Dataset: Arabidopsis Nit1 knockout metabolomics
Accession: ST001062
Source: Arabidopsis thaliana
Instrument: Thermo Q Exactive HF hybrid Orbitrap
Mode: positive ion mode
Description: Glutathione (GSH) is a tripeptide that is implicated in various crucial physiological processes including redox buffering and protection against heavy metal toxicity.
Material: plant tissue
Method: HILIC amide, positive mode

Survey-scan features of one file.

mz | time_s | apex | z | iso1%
115.0868 | 464 | 1.3e6 | - | -
381.1509 | 464 | 1.0e6 | - | -
505.2275 | 465 | 4.9e6 | 1 | 27
512.2070 | 465 | 4.4e6 | 1 | 30
328.1607 | 465 | 3.4e6 | 1 | 15
521.2017 | 465 | 2.5e6 | 1 | 28
335.1638 | 465 | 2.4e6 | 1 | 16
483.2458 | 465 | 2.2e6 | 1 | 31
141.0660 | 465 | 2.1e6 | - | -
206.1026 | 465 | 1.1e6 | - | -
188.0920 | 465 | 1.1e6 | - | -
98.0602 | 465 | 7.0e6 | 1 | 5
194.1026 | 465 | 4.9e6 | 1 | 8
444.2234 | 465 | 3.8e6 | 1 | 22
205.0823 | 465 | 3.0e6 | - | -
227.0642 | 465 | 2.5e6 | - | -
243.0381 | 465 | 2.3e6 | - | -
129.0370 | 465 | 2.0e6 | - | -
84.0446 | 465 | 1.5e6 | - | -
262.0384 | 465 | 1.4e6 | - | -
338.1560 | 465 | 1.2e6 | - | -
231.0981 | 465 | 1.1e6 | - | -
101.0421 | 465 | 1.1e6 | - | -
176.1283 | 465 | 1.1e6 | - | -
363.1669 | 466 | 2.9e6 | 1 | 19
190.1440 | 466 | 2.8e6 | 1 | 12
337.1400 | 466 | 1.5e6 | 1 | 15
304.1806 | 466 | 1.5e6 | - | -
174.0876 | 466 | 1.5e6 | - | -
266.0519 | 466 | 1.1e6 | - | -
240.1710 | 466 | 7.6e6 | 1 | 15
352.1478 | 466 | 7.0e6 | 1 | 13
310.0782 | 466 | 4.4e6 | 1 | 10
558.2191 | 466 | 1.6e6 | 1 | 21
365.0869 | 466 | 1.6e6 | 1 | 15
240.0273 | 466 | 1.1e6 | - | -
224.0769 | 467 | 5.6e6 | 1 | 7
114.0551 | 467 | 2.0e6 | - | -
103.0392 | 467 | 1.0e6 | - | -
162.1127 | 467 | 2.1e6 | - | -
202.0713 | 467 | 1.6e6 | 1 | 8
257.0539 | 467 | 1.0e6 | - | -
100.0759 | 468 | 6.7e6 | - | -
81.0449 | 468 | 1.9e6 | - | -
197.1731 | 468 | 1.9e6 | - | -
219.0979 | 468 | 1.2e6 | - | -
231.1707 | 468 | 3.7e6 | 1 | 11
176.0556 | 468 | 2.5e6 | - | -
150.0763 | 468 | 2.2e6 | 1 | 8
214.0118 | 468 | 1.8e6 | - | -
198.0377 | 468 | 1.4e6 | - | -
132.0657 | 468 | 6.6e6 | 1 | 6
460.1930 | 468 | 1.8e6 | 1 | 27
143.0817 | 468 | 1.6e6 | - | -
287.0379 | 468 | 1.1e6 | - | -
445.1572 | 469 | 8.0e6 | 1 | 18
294.1010 | 469 | 4.9e6 | 1 | 12
187.1080 | 469 | 2.8e6 | - | -
252.0904 | 469 | 1.4e6 | 1 | 13
217.1187 | 469 | 1.0e6 | - | -
321.1160 | 469 | 7.8e6 | - | -
337.0899 | 469 | 5.7e6 | 1 | 13
207.0802 | 469 | 1.6e6 | - | -
101.0599 | 469 | 1.6e6 | - | -
327.0051 | 469 | 1.3e6 | - | -
74.0965 | 470 | 3.1e6 | 1 | 4
129.0660 | 470 | 2.3e6 | - | -
344.1920 | 470 | 1.7e6 | 1 | 15
149.0923 | 470 | 1.6e6 | - | -
261.1085 | 470 | 2.7e6 | 1 | 12
137.0810 | 470 | 2.7e6 | - | -
428.1767 | 470 | 1.7e6 | 1 | 19
323.1639 | 470 | 1.5e6 | 1 | 12
67.5228 | 470 | 1.5e6 | - | -
299.1340 | 470 | 1.5e6 | 1 | 12
740.2980 | 470 | 1.4e6 | 1 | 33
330.1398 | 470 | 1.2e6 | - | -
100.0758 | 471 | 6.9e6 | - | -
235.1114 | 471 | 6.5e6 | - | -
147.0669 | 471 | 4.7e6 | - | -
352.2236 | 471 | 2.7e6 | 1 | 20
243.1819 | 471 | 2.2e6 | 1 | 11
129.0370 | 471 | 1.9e6 | - | -
163.0901 | 471 | 1.5e6 | - | -
118.0866 | 471 | 4.1e6 | - | -
191.1215 | 471 | 1.3e6 | - | -
279.1013 | 471 | 1.3e6 | - | -
86.0601 | 472 | 2.7e6 | - | -
516.2307 | 472 | 2.5e6 | 1 | 24
153.1585 | 472 | 2.3e6 | - | -
64.0190 | 472 | 1.8e6 | - | -
64.0201 | 472 | 1.1e6 | - | -
120.0656 | 472 | 1.6e6 | - | -
418.1349 | 472 | 1.5e6 | 1 | 20
360.1326 | 472 | 1.1e6 | 1 | 19
146.0674 | 472 | 1.0e6 | - | -
554.1865 | 472 | 1.0e6 | 1 | 28
222.1161 | 472 | 6.9e6 | 1 | 10
245.1499 | 472 | 4.0e6 | 1 | 11
247.0927 | 472 | 1.7e6 | - | -
263.1241 | 472 | 1.4e6 | - | -
285.0487 | 472 | 1.4e6 | - | -
232.1198 | 472 | 1.0e6 | - | -
175.1079 | 472 | 1.0e6 | - | -
169.0973 | 473 | 3.9e6 | 1 | 9
259.0217 | 473 | 1.5e6 | - | -
464.2874 | 473 | 6.0e6 | 1 | 22
249.0374 | 473 | 5.7e6 | 1 | 7
292.2023 | 473 | 4.6e6 | 1 | 16
150.0762 | 473 | 3.4e6 | - | -
276.1744 | 473 | 2.9e6 | 1 | 10
219.1342 | 473 | 2.9e6 | 1 | 11
355.1140 | 473 | 2.6e6 | 1 | 16
302.1714 | 473 | 2.1e6 | 1 | 13
300.1082 | 473 | 1.5e6 | 1 | 18
138.0551 | 473 | 1.2e6 | - | -
100.0758 | 474 | 7.0e6 | - | -
148.0969 | 474 | 3.2e6 | 1 | 6
193.0710 | 474 | 3.1e6 | 1 | 8
241.0744 | 474 | 2.5e6 | - | -
247.1292 | 474 | 2.4e6 | 1 | 10
200.1032 | 474 | 2.0e6 | 1 | 12
61.0400 | 474 | 1.6e6 | - | -
228.1080 | 474 | 1.5e6 | - | -
362.0864 | 474 | 1.4e6 | - | -
129.0547 | 474 | 1.2e6 | - | -
102.1279 | 474 | 1.0e6 | - | -
204.0869 | 475 | 5.8e6 | 1 | 6
289.0492 | 475 | 2.6e6 | - | -
345.0159 | 475 | 1.5e6 | - | -
348.1407 | 475 | 1.3e6 | - | -
329.0417 | 475 | 1.2e6 | - | -
425.1772 | 475 | 1.1e6 | - | -
529.2222 | 475 | 3.1e6 | 1 | 28
261.1449 | 475 | 1.9e6 | - | -
234.1163 | 475 | 1.2e6 | - | -
180.0691 | 476 | 6.5e6 | 1 | 6
248.1132 | 476 | 5.4e6 | 1 | 11
262.1588 | 476 | 3.0e6 | - | -
166.0535 | 476 | 2.4e6 | - | -
115.0867 | 476 | 2.0e6 | - | -
230.1027 | 476 | 1.8e6 | - | -
149.0269 | 476 | 1.3e6 | - | -
147.0224 | 476 | 1.4e6 | - | -
115.0868 | 476 | 2.6e6 | 1 | 9
162.0898 | 476 | 1.5e6 | - | -
234.1089 | 476 | 1.0e6 | - | -
235.1115 | 478 | 5.9e6 | - | -
258.1453 | 478 | 5.8e6 | 1 | 12
269.1844 | 478 | 4.1e6 | - | -
136.0928 | 478 | 3.9e6 | - | -
471.1174 | 478 | 3.3e6 | 1 | 20
605.2059 | 478 | 3.0e6 | 1 | 23
212.1032 | 478 | 2.4e6 | - | -
375.1152 | 478 | 2.2e6 | - | -
323.1242 | 478 | 1.7e6 | 1 | 24
499.2657 | 478 | 1.3e6 | 1 | 33
110.0272 | 478 | 1.2e6 | - | -
132.0768 | 478 | 1.1e6 | - | -
293.1711 | 478 | 1.0e6 | - | -
631.2023 | 478 | 1.0e6 | - | -
233.1135 | 478 | 3.7e6 | - | -
224.0955 | 478 | 1.5e6 | - | -
254.0696 | 478 | 1.1e6 | - | -
388.1818 | 478 | 1.8e6 | 1 | 22
206.0849 | 479 | 4.6e6 | 1 | 10
453.2244 | 479 | 1.1e6 | 2 | 63
171.0766 | 479 | 5.7e6 | 1 | 10
265.0679 | 479 | 5.3e6 | 1 | 12
332.1456 | 479 | 5.1e6 | 1 | 12
300.1294 | 479 | 4.4e6 | 1 | 13
86.0602 | 479 | 4.3e6 | - | -
173.0560 | 479 | 2.7e6 | 1 | 6
195.1059 | 479 | 1.9e6 | - | -
353.1350 | 479 | 1.8e6 | 1 | 11
553.1439 | 479 | 1.6e6 | 1 | 24
114.0552 | 479 | 1.4e6 | - | -
131.0817 | 479 | 1.3e6 | - | -
365.1825 | 479 | 1.2e6 | - | -
285.1119 | 479 | 1.1e6 | - | -
252.1274 | 479 | 1.1e6 | - | -
218.1269 | 479 | 1.1e6 | - | -
337.1399 | 480 | 3.5e6 | 1 | 15
366.1697 | 480 | 1.6e6 | - | -
304.1773 | 480 | 1.1e6 | - | -
343.0431 | 480 | 4.8e6 | 1 | 14
394.1350 | 480 | 3.4e6 | 1 | 17
327.0690 | 480 | 2.4e6 | - | -
262.1289 | 480 | 2.1e6 | - | -
322.1134 | 480 | 2.0e6 | - | -
258.0976 | 480 | 1.4e6 | - | -
245.1499 | 480 | 1.3e6 | - | -
260.1609 | 480 | 1.1e6 | - | -
266.1602 | 481 | 8.5e6 | 1 | 11
176.1032 | 481 | 4.1e6 | 1 | 7
259.1405 | 481 | 1.9e6 | - | -
176.0669 | 481 | 1.8e6 | - | -
261.1271 | 481 | 1.1e6 | - | -
383.1314 | 481 | 1.1e6 | - | -
180.0869 | 481 | 6.9e6 | 1 | 6
147.0765 | 481 | 4.7e6 | - | -
203.1029 | 481 | 4.6e6 | 1 | 10
286.1765 | 481 | 1.6e6 | 1 | 12
257.0853 | 481 | 1.3e6 | - | -
275.1241 | 482 | 9.1e6 | 1 | 11
116.0709 | 482 | 5.2e6 | - | -
541.1826 | 482 | 1.5e6 | 1 | 21
88.0758 | 483 | 9.0e6 | - | -
187.1556 | 483 | 5.3e6 | 1 | 9
357.0697 | 483 | 3.3e6 | 1 | 38
510.2564 | 483 | 2.7e6 | 1 | 24
123.0653 | 483 | 2.6e6 | - | -
341.0961 | 483 | 2.4e6 | - | -
295.1293 | 483 | 1.8e6 | 1 | 19
122.0813 | 483 | 1.3e6 | - | -
370.1549 | 483 | 1.1e6 | 1 | 24
341.1349 | 483 | 1.1e6 | - | -
205.1186 | 483 | 8.7e6 | 1 | 10
319.1140 | 483 | 4.2e6 | 1 | 13
279.1190 | 483 | 3.8e6 | 1 | 9
294.1550 | 483 | 3.3e6 | 1 | 14
285.1186 | 483 | 3.2e6 | 1 | 11
184.1811 | 483 | 2.8e6 | 1 | 11
265.1220 | 483 | 2.4e6 | 1 | 14
263.1241 | 483 | 2.1e6 | 1 | 11
388.0580 | 483 | 1.3e6 | - | -
202.0825 | 483 | 1.3e6 | - | -
373.1910 | 483 | 1.2e6 | - | -
342.1400 | 483 | 1.2e6 | - | -
381.0622 | 483 | 1.1e6 | - | -
143.0817 | 483 | 1.1e6 | - | -
372.0841 | 483 | 1.1e6 | - | -
350.1018 | 483 | 1.1e6 | - | -
87.0442 | 484 | 1.4e6 | - | -
330.1763 | 484 | 1.3e6 | 1 | 15
105.0548 | 484 | 1.2e6 | - | -
356.0772 | 484 | 6.4e6 | 1 | 10
233.0924 | 485 | 8.9e6 | 1 | 13
146.0812 | 485 | 7.4e6 | 1 | 6
130.0500 | 485 | 7.0e6 | 1 | 6
192.0691 | 485 | 3.6e6 | - | -
212.0226 | 485 | 3.6e6 | - | -
501.2449 | 485 | 3.1e6 | 1 | 28
258.1186 | 485 | 3.1e6 | 1 | 11
192.0868 | 485 | 2.5e6 | 1 | 8
225.0430 | 485 | 2.2e6 | - | -
243.1092 | 485 | 1.9e6 | - | -
263.0742 | 485 | 1.7e6 | - | -
330.1398 | 485 | 1.5e6 | 1 | 16
303.1377 | 485 | 3.8e6 | 1 | 13
248.1132 | 485 | 2.4e6 | 1 | 11
174.0763 | 485 | 2.3e6 | - | -
223.0816 | 485 | 1.2e6 | - | -
280.0853 | 486 | 5.3e6 | 1 | 11
395.1931 | 486 | 3.1e6 | 1 | 18
516.2448 | 486 | 2.2e6 | 1 | 33
326.1086 | 486 | 1.4e6 | - | -
230.1139 | 486 | 1.4e6 | - | -
100.0758 | 486 | 7.0e6 | 1 | 7
408.1434 | 486 | 3.0e6 | - | -
113.0000 | 486 | 2.2e6 | - | -
240.2073 | 486 | 1.9e6 | 1 | 17
228.1710 | 486 | 1.8e6 | 1 | 12
88.0758 | 486 | 7.9e6 | - | -
83.0605 | 486 | 4.6e6 | - | -
254.0874 | 486 | 3.1e6 | 1 | 11
209.0845 | 486 | 1.6e6 | 1 | 16
134.0974 | 486 | 1.6e6 | - | -
499.1960 | 486 | 1.3e6 | - | -
130.0632 | 486 | 1.2e6 | - | -
74.0601 | 487 | 9.0e6 | - | -
70.0652 | 487 | 4.2e6 | - | -
429.1331 | 487 | 3.7e6 | 1 | 17
112.0871 | 487 | 2.0e6 | - | -
375.1771 | 487 | 1.8e6 | 1 | 13
454.1859 | 487 | 1.4e6 | 1 | 24
112.0758 | 488 | 8.7e6 | 1 | 6
303.1666 | 488 | 8.6e6 | 1 | 11
287.0700 | 488 | 7.1e6 | 1 | 10
189.1235 | 488 | 7.1e6 | 1 | 11
213.0639 | 488 | 4.1e6 | - | -
230.1979 | 488 | 4.0e6 | 1 | 10
118.0864 | 488 | 3.6e6 | - | -
197.0898 | 488 | 3.4e6 | - | -
249.1085 | 488 | 3.4e6 | - | -
545.2381 | 488 | 1.7e6 | 1 | 25
200.1760 | 488 | 1.6e6 | - | -
158.0813 | 488 | 1.5e6 | - | -
121.0626 | 488 | 1.3e6 | - | -
357.2137 | 488 | 5.3e6 | 1 | 17
404.1768 | 488 | 4.1e6 | 1 | 16
272.1608 | 488 | 3.2e6 | 1 | 15
585.2663 | 488 | 2.5e6 | 1 | 32
217.1186 | 488 | 2.2e6 | - | -
118.0653 | 488 | 2.0e6 | - | -
356.1194 | 488 | 2.0e6 | - | -
510.2200 | 488 | 2.0e6 | - | -
592.2633 | 488 | 1.2e6 | - | -
369.2137 | 488 | 1.8e6 | 1 | 10
382.2010 | 488 | 1.1e6 | - | -
177.0872 | 489 | 8.2e6 | 1 | 7
306.1488 | 489 | 5.5e6 | - | -
162.0950 | 489 | 2.6e6 | - | -
150.0762 | 489 | 1.1e6 | - | -
100.0759 | 489 | 6.8e6 | - | -
164.0708 | 489 | 3.3e6 | - | -
419.1456 | 489 | 1.4e6 | 1 | 33
306.0491 | 489 | 1.2e6 | - | -
243.1092 | 490 | 1.4e6 | - | -
194.1542 | 490 | 1.2e6 | - | -
187.1080 | 490 | 5.2e6 | - | -
173.0924 | 491 | 6.3e6 | 1 | 12
278.1239 | 491 | 4.6e6 | - | -
219.0979 | 491 | 4.0e6 | - | -
286.1418 | 491 | 3.1e6 | 1 | 12
229.1299 | 491 | 2.2e6 | 1 | 7
184.0720 | 491 | 3.8e6 | 1 | 6
319.0962 | 491 | 2.3e6 | 1 | 10
275.0167 | 491 | 2.2e6 | 1 | 14
259.0429 | 491 | 1.7e6 | - | -
286.0927 | 491 | 1.6e6 | - | -
259.0929 | 491 | 1.5e6 | 1 | 9
245.0062 | 491 | 1.5e6 | - | -
204.0870 | 491 | 1.4e6 | - | -
228.0997 | 491 | 1.3e6 | - | -
229.0323 | 491 | 1.3e6 | - | -
189.0397 | 491 | 1.3e6 | - | -
242.1139 | 491 | 1.2e6 | - | -
116.0708 | 492 | 6.3e6 | 1 | 8
118.0864 | 492 | 3.4e6 | - | -
277.1036 | 492 | 2.7e6 | - | -
343.1981 | 492 | 1.6e6 | 1 | 17
349.1724 | 492 | 1.6e6 | 1 | 18
231.0981 | 492 | 1.5e6 | - | -
240.2074 | 492 | 1.4e6 | 1 | 9
241.0822 | 492 | 1.3e6 | - | -
248.1431 | 492 | 1.1e6 | 1 | 19
247.1293 | 492 | 1.8e6 | 1 | 15
307.1327 | 492 | 1.7e6 | 1 | 14
256.2023 | 492 | 1.5e6 | - | -
135.0847 | 493 | 4.8e6 | 1 | 12
261.1085 | 493 | 1.7e6 | - | -
116.0708 | 493 | 6.4e6 | 1 | 8
510.2201 | 493 | 2.7e6 | 1 | 23
71.0493 | 493 | 1.1e6 | - | -
100.0759 | 494 | 7.1e6 | - | -
125.0428 | 494 | 3.8e6 | - | -
314.1099 | 494 | 3.3e6 | 1 | 11
502.2629 | 494 | 2.1e6 | 1 | 30
102.0551 | 495 | 5.3e6 | - | -
233.1211 | 495 | 1.6e6 | 2 | 37
73.0289 | 495 | 1.1e6 | - | -
100.0759 | 496 | 7.0e6 | - | -
64.0190 | 496 | 3.8e6 | - | -
64.0201 | 496 | 2.3e6 | - | -
258.2177 | 496 | 1.5e6 | - | -
158.0272 | 496 | 5.1e6 | - | -
170.1654 | 496 | 4.8e6 | 1 | 9
216.0857 | 496 | 4.7e6 | - | -
388.1354 | 496 | 3.5e6 | 1 | 21
214.0840 | 496 | 2.2e6 | - | -
196.0643 | 496 | 1.2e6 | - | -
224.1132 | 497 | 7.3e6 | - | -
164.0920 | 497 | 2.1e6 | - | -
125.0711 | 497 | 2.1e6 | - | -
207.0801 | 497 | 1.7e6 | - | -
289.1219 | 497 | 1.2e6 | - | -
158.0814 | 497 | 8.5e6 | 1 | 8
176.1050 | 497 | 2.0e6 | - | -
321.1594 | 497 | 1.9e6 | - | -
370.1644 | 497 | 1.0e6 | - | -
152.0569 | 498 | 1.7e6 | - | -
85.0283 | 498 | 1.2e6 | - | -
421.1934 | 498 | 1.1e6 | - | -
312.1306 | 498 | 2.4e6 | 1 | 15
585.2658 | 498 | 1.3e6 | - | -
251.1064 | 498 | 7.7e6 | 1 | 27
176.0920 | 498 | 5.9e6 | 1 | 8
671.2668 | 498 | 2.3e6 | 1 | 36
258.1095 | 498 | 1.6e6 | - | -
146.1653 | 498 | 1.3e6 | - | -
143.0817 | 498 | 1.3e6 | - | -
517.2247 | 498 | 1.2e6 | - | -
254.1138 | 499 | 5.8e6 | 1 | 14
217.1185 | 499 | 1.0e6 | - | -
462.1824 | 499 | 5.6e6 | 1 | 17
116.0708 | 499 | 4.5e6 | - | -
256.1023 | 499 | 3.1e6 | 1 | 12
515.2607 | 499 | 2.9e6 | 1 | 24
238.0924 | 499 | 2.0e6 | - | -
204.0869 | 499 | 1.3e6 | - | -
527.1589 | 499 | 1.3e6 | 1 | 14
279.1190 | 499 | 1.1e6 | 1 | 18
361.0706 | 499 | 1.1e6 | - | -
522.2035 | 499 | 1.0e6 | - | -
163.0602 | 500 | 8.8e6 | 1 | 6
289.0922 | 500 | 7.9e6 | 1 | 15
263.0877 | 500 | 6.1e6 | 1 | 12
198.0974 | 500 | 5.6e6 | 1 | 7
259.0816 | 500 | 4.1e6 | 1 | 16
